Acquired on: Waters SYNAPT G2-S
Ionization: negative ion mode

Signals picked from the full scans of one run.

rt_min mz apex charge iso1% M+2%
3.21 365.066 5.4e2 - - -
3.21 227.038 4.9e2 - - -
3.21 285.134 4.8e2 - - -
3.21 260.150 4.1e2 - - -
3.21 527.050 4.0e2 - - -
3.21 316.124 3.8e2 - - -
3.21 539.122 3.1e2 - - -
3.21 255.123 2.8e2 - - -
3.23 359.171 4.8e3 1 19 -
3.23 240.124 4.7e3 1 11 -
3.23 271.155 3.8e3 1 17 -
3.23 385.150 2.7e3 - - -
3.23 461.073 1.4e3 1 31 -
3.23 348.175 1.1e3 - - -
3.23 433.206 9.7e2 1 23 -
3.23 453.173 4.5e2 - - -
3.23 134.061 2.9e2 - - -
3.23 285.040 2.8e2 - - -
3.23 598.123 2.8e2 - - -
3.23 297.169 2.5e2 - - -
3.25 333.156 1.4e3 - - -
3.25 245.092 1.3e3 - - -
3.25 213.077 1.1e3 - - -
3.25 193.035 1.1e3 - - -
3.25 389.182 1.0e3 - - -
3.25 103.003 5.9e2 - - -
3.25 357.082 5.4e2 - - -
3.25 335.171 5.4e2 - - -
3.25 181.050 4.3e2 - - -
3.25 169.087 4.3e2 - - -
3.25 479.115 3.2e2 - - -
3.25 311.150 3.1e2 - - -
3.25 463.091 3.0e2 - - -
3.27 113.024 4.5e3 1 7 -
3.27 435.223 3.1e3 1 30 -
3.27 371.097 1.4e3 - - -
3.27 127.076 1.2e3 - - -
3.27 168.102 9.1e2 - - -
3.27 308.153 7.5e2 - - -
3.27 280.117 5.2e2 - - -
3.27 299.150 3.5e2 - - -
3.27 334.133 3.2e2 - - -
3.28 267.030 4.0e3 - - -
3.28 258.134 3.5e3 - - -
3.28 238.071 2.0e3 - - -
3.28 395.135 8.1e2 - - -
3.28 325.092 6.0e2 - - -
3.28 282.135 5.5e2 - - -
3.28 285.169 5.1e2 - - -
3.28 376.142 4.1e2 - - -
3.28 511.050 3.7e2 - - -
3.28 413.181 3.3e2 - - -
3.28 543.044 2.8e2 - - -
3.30 359.134 4.3e3 1 21 -
3.30 269.045 2.2e3 1 26 -
3.30 418.208 2.0e3 - - -
3.30 407.192 1.5e3 - - -
3.30 276.090 1.3e3 - - -
3.30 278.104 1.3e3 - - -
3.30 467.060 1.3e3 1 31 -
3.30 244.081 6.1e2 - - -
3.30 508.223 5.1e2 - - -
3.30 287.186 5.0e2 - - -
3.30 291.182 4.5e2 - - -
3.30 174.956 3.5e2 - - -
3.33 419.098 4.5e3 - - -
3.33 224.092 2.3e3 - - -
3.33 223.108 1.7e3 - - -
3.33 273.169 8.5e2 - - -
3.33 425.181 7.6e2 - - -
3.33 267.124 5.7e2 - - -
3.33 447.223 4.7e2 - - -
3.35 383.133 2.1e3 - - -
3.35 248.092 1.6e3 - - -
3.35 499.159 1.6e3 - - -
3.35 336.148 3.8e2 - - -
3.35 216.124 3.2e2 - - -
3.36 277.129 4.2e3 - - -
3.36 461.109 4.0e3 1 20 -
3.36 466.112 3.7e3 1 28 -
3.36 131.050 1.4e3 - - -
3.36 306.995 1.3e3 - - -
3.36 505.171 1.0e3 - - -
3.36 429.212 6.4e2 - - -
3.36 372.164 6.3e2 - - -
3.36 652.170 6.2e2 - - -
3.36 482.088 4.0e2 - - -
3.36 381.190 3.0e2 - - -
3.38 451.128 2.5e3 - - -
3.38 261.007 2.5e3 1 13 -
3.38 248.005 2.2e3 1 16 -
3.38 331.139 2.2e3 - - -
3.38 306.007 1.9e3 - - -
3.38 345.155 1.6e3 - - -
3.38 197.081 1.3e3 - - -
3.38 412.107 1.0e3 - - -
3.38 336.040 9.0e2 - - -
3.38 373.150 8.0e2 - - -
3.38 293.015 7.6e2 - - -
3.38 497.123 7.4e2 - - -
3.38 437.159 5.7e2 - - -
3.38 214.965 5.4e2 - - -
3.38 397.153 5.3e2 - - -
3.38 346.096 5.1e2 - - -
3.38 355.139 4.4e2 - - -
3.38 190.018 3.9e2 - - -
3.38 188.070 2.9e2 - - -
3.40 435.222 2.6e3 1 20 -
3.40 459.093 1.9e3 - - -
3.40 237.113 1.7e3 - - -
3.40 274.069 1.4e3 - - -
3.40 441.176 1.1e3 - - -
3.40 137.097 1.1e3 - - -
3.40 301.165 1.1e3 - - -
3.40 388.179 9.0e2 - - -
3.40 275.102 8.0e2 - - -
3.40 449.204 6.9e2 - - -
3.40 415.162 4.8e2 - - -
3.40 378.084 3.0e2 - - -
3.40 177.055 3.0e2 - - -
3.40 137.060 2.7e2 - - -
3.40 547.015 2.7e2 - - -
3.41 185.082 2.2e3 - - -
3.41 321.154 1.9e3 - - -
3.41 228.124 1.2e3 - - -
3.41 269.138 6.4e2 - - -
3.41 334.093 4.8e2 - - -
3.41 787.375 4.1e2 - - -
3.41 421.153 3.4e2 - - -
3.41 279.124 3.1e2 - - -
3.41 445.160 3.0e2 - - -
3.41 479.109 2.8e2 - - -
3.43 247.155 4.1e3 - - -
3.43 455.190 3.5e3 - - -
3.43 168.102 2.1e3 - - -
3.43 282.135 1.1e3 - - -
3.43 264.123 1.1e3 - - -
3.43 381.012 7.8e2 - - -
3.43 257.012 7.3e2 - - -
3.43 317.196 6.7e2 - - -
3.43 327.109 6.3e2 - - -
3.43 315.143 3.5e2 - - -
3.43 241.144 2.8e2 - - -
3.43 573.230 2.8e2 - - -
3.45 377.145 2.6e3 - - -
3.45 265.144 2.1e3 - - -
3.45 186.113 1.8e3 - - -
3.45 244.083 1.6e3 - - -
3.45 200.092 1.0e3 - - -
3.45 245.139 9.9e2 - - -
3.45 377.196 7.2e2 1 30 -
3.45 393.124 5.8e2 - - -
3.45 215.128 5.6e2 - - -
3.45 547.147 5.0e2 - - -
3.45 271.065 4.5e2 - - -
3.45 624.268 3.0e2 - - -
3.47 407.098 2.1e3 - - -
3.47 735.331 1.9e3 - - -
3.47 489.104 1.7e3 - - -
3.47 319.140 1.5e3 - - -
3.47 628.232 5.8e2 - - -
3.47 159.029 5.4e2 - - -
3.47 390.185 2.7e2 - - -
3.48 606.258 4.8e3 1 31 -
3.48 751.375 3.4e3 1 45 -
3.48 218.049 3.3e3 - - -
3.48 121.029 3.1e3 - - -
3.48 141.091 3.0e3 - - -
3.48 471.090 1.7e3 1 29 -
3.48 237.040 1.7e3 - - -
3.48 628.241 1.3e3 1 43 -
3.48 461.072 1.2e3 1 32 -
3.48 647.232 1.1e3 - - -
3.48 285.040 9.4e2 - - -
3.48 207.064 8.9e2 - - -
3.48 517.159 8.1e2 1 36 -
3.48 456.192 7.3e2 - - -
3.48 487.130 7.0e2 - - -
3.48 315.088 6.9e2 - - -
3.48 256.155 6.5e2 - - -
3.48 814.370 6.4e2 - - -
3.48 369.191 6.1e2 - - -
3.48 318.137 5.7e2 - - -
3.48 297.170 4.4e2 - - -
3.48 507.160 4.2e2 - - -
3.48 445.166 3.4e2 - - -
3.48 286.039 2.6e2 - - -
3.51 433.113 3.2e3 1 21 -
3.51 365.088 1.2e3 - - -
3.51 491.117 1.1e3 - - -
3.51 833.285 1.0e3 - - -
3.51 835.300 8.7e2 - - -
3.51 261.133 7.6e2 - - -
3.51 665.340 5.8e2 - - -
3.51 333.189 4.4e2 - - -
3.51 246.009 4.3e2 - - -
3.51 119.049 3.6e2 - - -
3.51 526.037 3.4e2 - - -
3.53 445.076 4.3e3 1 25 -
3.53 240.123 2.1e3 1 19 -
3.53 242.996 1.4e3 - - -
3.53 163.039 7.9e2 - - -
3.53 467.059 7.8e2 - - -
3.53 316.129 7.1e2 - - -
3.53 389.143 6.9e2 - - -
3.53 381.157 5.8e2 - - -
3.53 421.160 4.5e2 - - -
3.53 419.192 3.9e2 - - -
3.53 502.015 3.4e2 - - -
3.53 223.095 3.0e2 - - -
3.53 463.121 2.8e2 - - -
3.53 199.133 2.5e2 - - -
3.55 371.079 4.5e3 - - -
3.55 469.074 3.6e3 1 23 -
3.55 380.174 1.9e3 1 30 -
3.55 320.116 1.9e3 - - -
3.55 625.140 1.7e3 - - -
3.55 309.144 1.6e3 - - -
3.55 269.044 1.6e3 1 17 -
3.55 332.117 7.4e2 - - -
3.55 508.221 6.8e2 1 49 -
3.55 419.097 5.7e2 - - -
3.55 197.081 5.5e2 - - -
3.55 142.065 5.2e2 - - -
3.55 459.086 5.1e2 - - -
3.55 259.118 5.0e2 - - -
3.55 171.065 3.8e2 - - -
3.55 647.123 3.3e2 - - -
3.55 253.106 2.8e2 - - -
3.55 203.081 2.7e2 - - -
3.56 321.154 3.0e3 1 19 -
3.56 406.208 1.2e3 - - -
3.56 392.181 1.1e3 - - -
3.56 231.123 9.9e2 - - -
3.56 258.133 7.2e2 - - -
3.56 410.180 6.6e2 - - -
3.56 485.048 6.4e2 - - -
3.56 269.176 6.2e2 - - -
3.56 171.101 5.1e2 - - -
3.56 174.955 4.8e2 - - -
3.56 374.169 4.7e2 - - -
3.56 407.206 2.7e2 - - -
3.58 413.144 2.9e3 - - -
3.58 417.211 7.8e2 - - -
3.58 273.169 6.8e2 - - -
3.58 149.060 4.7e2 - - -
3.58 373.093 4.5e2 - - -
3.58 323.069 4.3e2 - - -
3.58 339.053 3.2e2 - - -
3.58 130.965 2.8e2 - - -
3.60 359.133 3.3e3 - - -
3.60 489.066 2.4e3 1 34 -
3.60 371.169 2.0e3 - - -
3.60 353.033 7.6e2 - - -
3.60 431.097 6.0e2 - - -
3.60 626.145 5.1e2 - - -
3.60 215.092 4.4e2 - - -
3.60 379.175 4.2e2 - - -
3.60 297.133 4.1e2 - - -
3.60 266.994 4.0e2 - - -
3.60 248.132 3.8e2 - - -
3.60 435.126 3.8e2 - - -
3.60 132.047 3.8e2 - - -
3.60 404.173 3.4e2 - - -
3.60 511.049 3.2e2 - - -
3.62 239.128 4.7e3 - - -
3.62 324.155 3.0e3 - - -
3.62 193.034 3.0e3 - - -
3.62 271.154 2.1e3 - - -
3.62 399.126 1.6e3 1 27 -
3.62 218.084 1.5e3 - - -
3.62 177.095 1.4e3 - - -
3.62 217.109 2.6e2 - - -
3.63 184.097 3.5e3 - - -
3.63 137.024 8.5e2 - - -
3.63 348.147 8.1e2 - - -
3.63 415.195 8.0e2 - - -
3.63 199.097 6.6e2 - - -
3.63 252.086 5.8e2 - - -
3.63 449.198 5.5e2 - - -
3.63 343.138 5.4e2 - - -
3.63 313.078 4.1e2 - - -
3.63 527.047 3.5e2 - - -
3.63 128.035 2.8e2 - - -
3.63 137.097 2.7e2 - - -
3.63 417.161 2.7e2 - - -
3.63 219.052 2.5e2 - - -
3.65 449.107 4.0e3 1 26 13
3.65 240.124 2.1e3 - - -
3.65 345.154 1.7e3 1 24 -
3.65 422.148 1.2e3 - - -
3.65 198.113 7.4e2 - - -
3.65 624.206 6.3e2 - - -
3.65 211.060 5.1e2 - - -
3.65 401.144 3.1e2 - - -
3.67 805.327 2.7e3 1 38 27
3.67 485.104 2.5e3 - - -
3.67 658.155 1.6e3 1 35 -
3.67 273.075 1.3e3 - - -
3.67 501.071 1.1e3 - - -
3.67 362.163 4.9e2 - - -
3.67 135.044 3.6e2 - - -
3.67 157.014 3.3e2 - - -
3.67 360.147 3.1e2 - - -
3.70 636.174 4.6e3 1 33 -
3.70 241.086 2.1e3 - - -
3.70 455.074 1.0e3 - - -
3.70 139.039 6.8e2 - - -
3.70 227.165 6.4e2 - - -
3.71 622.192 3.5e3 1 33 -
3.71 645.176 2.7e3 - - -
3.71 445.077 1.6e3 1 34 -
3.71 267.124 1.1e3 - - -
3.71 269.045 1.1e3 - - -
3.71 359.134 1.0e3 - - -
3.71 272.053 8.4e2 - - -
3.71 445.105 7.7e2 - - -
3.71 435.222 6.5e2 - - -
3.71 299.149 4.5e2 - - -
3.71 400.167 4.1e2 - - -
3.71 190.017 3.2e2 - - -
3.71 250.001 2.8e2 - - -
3.71 1092.254 2.7e2 - - -
3.73 319.138 1.9e3 - - -
3.73 336.148 1.7e3 1 28 -
3.73 462.051 1.2e3 1 48 -
3.73 331.139 1.1e3 - - -
3.73 443.190 8.1e2 - - -
3.73 334.024 7.8e2 - - -
3.73 871.230 7.3e2 - - -
3.73 405.211 5.8e2 - - -
3.73 650.150 5.6e2 - - -
3.73 439.160 5.6e2 - - -
3.73 447.023 4.7e2 - - -
3.73 449.202 4.4e2 - - -
3.73 415.103 3.9e2 - - -
3.73 244.154 3.5e2 - - -
3.75 409.140 3.6e3 - - -
3.75 658.176 3.4e3 1 34 -
3.75 303.991 2.0e3 - - -
3.75 674.149 2.0e3 1 53 -
3.75 327.108 1.5e3 - - -
3.75 879.215 1.3e3 1 70 -
3.75 131.049 1.1e3 - - -
3.75 232.975 1.1e3 - - -
3.75 311.147 9.8e2 - - -
3.75 344.117 8.5e2 - - -
3.75 415.196 6.6e2 - - -
3.75 107.049 6.6e2 - - -
3.75 385.185 6.1e2 - - -
3.75 270.007 6.0e2 - - -
3.75 421.161 5.6e2 - - -
3.75 259.999 4.1e2 - - -
3.75 411.164 2.5e2 - - -
3.76 271.061 2.8e3 1 18 -
3.76 307.133 1.4e3 - - -
3.76 405.175 1.2e3 - - -
3.76 469.073 1.1e3 - - -
3.76 594.292 1.1e3 1 26 -
3.76 493.171 6.5e2 - - -
3.76 395.136 5.3e2 - - -
3.76 473.072 3.5e2 - - -
3.76 284.026 3.5e2 - - -
3.76 361.187 3.4e2 - - -
3.76 266.105 3.0e2 - - -
3.76 203.080 2.7e2 - - -
3.76 463.124 2.7e2 - - -
3.78 193.034 3.0e3 - - -
3.78 379.211 2.9e3 - - -
3.78 383.170 2.9e3 - - -
3.78 547.145 2.4e3 1 32 -
3.78 253.118 1.8e3 - - -
3.78 887.201 1.4e3 1 42 -
3.78 660.148 1.1e3 - - -
3.78 254.139 1.0e3 - - -
3.78 381.158 6.3e2 - - -
3.78 227.128 5.2e2 - - -
3.78 676.107 3.6e2 - - -
3.78 438.153 2.9e2 - - -
3.80 865.217 3.9e3 1 45 17
3.80 965.270 9.4e2 - - -
3.80 269.139 7.5e2 - - -
3.80 369.160 7.1e2 - - -
3.80 103.003 5.2e2 - - -
3.80 303.138 4.6e2 - - -
3.80 403.160 3.8e2 - - -
3.80 227.038 3.2e2 - - -
3.80 220.992 3.1e2 - - -
3.80 285.006 2.6e2 - - -
3.80 880.204 2.5e2 - - -
3.82 241.086 3.6e3 - - -
3.82 1046.314 2.8e3 - - -
3.82 636.175 2.3e3 - - -
3.82 517.043 1.5e3 - - -
3.82 399.108 1.3e3 - - -
3.82 355.117 1.2e3 - - -
3.82 204.997 1.1e3 - - -
3.82 135.044 6.2e2 - - -
3.82 447.154 6.0e2 - - -
3.82 516.094 4.2e2 - - -
